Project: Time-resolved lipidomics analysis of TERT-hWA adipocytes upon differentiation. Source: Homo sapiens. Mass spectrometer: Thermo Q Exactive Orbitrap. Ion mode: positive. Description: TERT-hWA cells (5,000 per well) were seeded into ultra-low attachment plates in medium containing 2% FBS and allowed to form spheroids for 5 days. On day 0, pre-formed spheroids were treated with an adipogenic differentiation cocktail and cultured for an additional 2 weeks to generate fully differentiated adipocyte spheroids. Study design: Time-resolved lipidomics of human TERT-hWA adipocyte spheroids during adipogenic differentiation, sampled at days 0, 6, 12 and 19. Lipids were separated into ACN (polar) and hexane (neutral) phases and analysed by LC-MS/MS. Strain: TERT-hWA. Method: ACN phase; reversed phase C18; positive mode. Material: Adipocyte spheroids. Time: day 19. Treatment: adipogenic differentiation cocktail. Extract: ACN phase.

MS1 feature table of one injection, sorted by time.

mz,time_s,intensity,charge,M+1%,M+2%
672.527,17,1.2e4,-,-,-
844.797,19,1.3e4,-,-,-
285.131,19,1.1e4,-,-,-
304.300,22,1.2e4,-,-,-
344.317,25,1.2e4,-,-,-
365.346,28,1.4e4,-,-,-
286.165,28,1.2e4,-,-,-
714.778,28,1.2e4,-,-,-
270.171,28,1.1e4,-,-,-
348.275,33,1.2e4,-,-,-
356.280,33,1.2e4,-,-,-
316.176,38,1.1e4,-,-,-
310.223,44,1.6e5,-,-,-
284.185,46,1.9e5,-,-,-
313.235,46,1.8e5,-,-,-
267.121,49,1.9e5,-,-,-
657.367,49,1.9e5,-,-,-
305.246,49,7.3e4,-,-,-
386.239,52,1.9e5,-,-,-
253.141,52,1.9e5,-,-,-
255.121,52,1.8e5,-,-,-
578.376,52,1.7e5,-,-,-
271.116,52,1.7e5,-,-,-
295.153,52,1.7e5,-,-,-
307.152,52,1.5e5,-,-,-
414.270,52,1.5e5,-,-,-
301.162,52,1.4e5,-,-,-
403.231,52,1.1e5,-,-,-
275.126,52,1.0e5,-,-,-
294.155,52,9.2e4,-,-,-
292.212,52,6.6e4,-,-,-
271.152,54,1.7e5,-,-,-
266.173,54,1.6e5,-,-,-
297.168,54,1.2e5,-,-,-
337.199,54,1.0e5,-,-,-
296.243,54,9.8e4,-,-,-
284.961,54,9.5e4,-,-,-
295.188,54,9.5e4,-,-,-
261.146,54,6.5e4,-,-,-
377.230,57,1.8e5,-,-,-
281.173,57,1.3e5,-,-,-
370.280,57,1.3e5,-,-,-
263.162,57,9.2e4,-,-,-
275.162,60,1.1e5,-,-,-
298.238,60,9.4e4,-,-,-
270.207,60,8.5e4,-,-,-
319.188,60,6.7e4,-,-,-
335.220,60,6.2e4,-,-,-
265.179,60,5.4e4,-,-,-
348.990,62,1.6e5,-,-,-
309.205,62,9.7e4,-,-,-
255.196,62,8.5e4,-,-,-
272.222,62,8.3e4,-,-,-
281.211,62,8.1e4,-,-,-
321.205,62,7.4e4,-,-,-
289.178,62,7.2e4,-,-,-
256.191,62,5.3e4,-,-,-
327.193,62,4.1e4,-,-,-
359.219,62,3.9e4,-,-,-
257.129,65,1.8e5,-,-,-
311.184,65,1.4e5,-,-,-
342.373,65,1.2e5,-,-,-
258.207,65,1.1e5,-,-,-
286.238,65,1.1e5,-,-,-
377.209,65,9.6e4,-,-,-
322.258,65,7.6e4,-,-,-
316.249,65,6.5e4,-,-,-
284.222,65,6.1e4,-,-,-
302.233,65,5.6e4,-,-,-
305.211,65,5.5e4,-,-,-
305.172,65,5.3e4,-,-,-
333.204,65,4.2e4,-,-,-
330.228,65,4.1e4,-,-,-
550.608,65,3.5e4,-,-,-
281.139,68,1.8e5,-,-,-
266.233,68,1.6e5,-,-,-
516.334,68,1.4e5,-,-,-
294.264,68,1.1e5,-,-,-
456.712,68,8.1e4,-,-,-
358.222,68,8.1e4,-,-,-
269.174,68,7.3e4,-,-,-
286.202,68,6.4e4,-,-,-
322.223,68,6.2e4,-,-,-
326.233,68,4.6e4,-,-,-
298.201,68,4.5e4,-,-,-
438.729,68,4.0e4,-,-,-
285.206,68,3.6e4,-,-,-
356.280,71,1.2e5,-,-,-
340.794,71,9.1e4,-,-,-
303.195,71,6.6e4,-,-,-
354.264,71,5.4e4,-,-,-
396.756,71,5.3e4,-,-,-
454.714,71,4.7e4,-,-,-
516.667,71,4.3e4,-,-,-
254.212,71,4.0e4,-,-,-
348.254,71,3.7e4,-,-,-
400.749,71,3.7e4,-,-,-
277.216,71,3.1e4,-,-,-
279.196,73,1.8e5,-,-,-
338.269,73,1.3e5,-,-,-
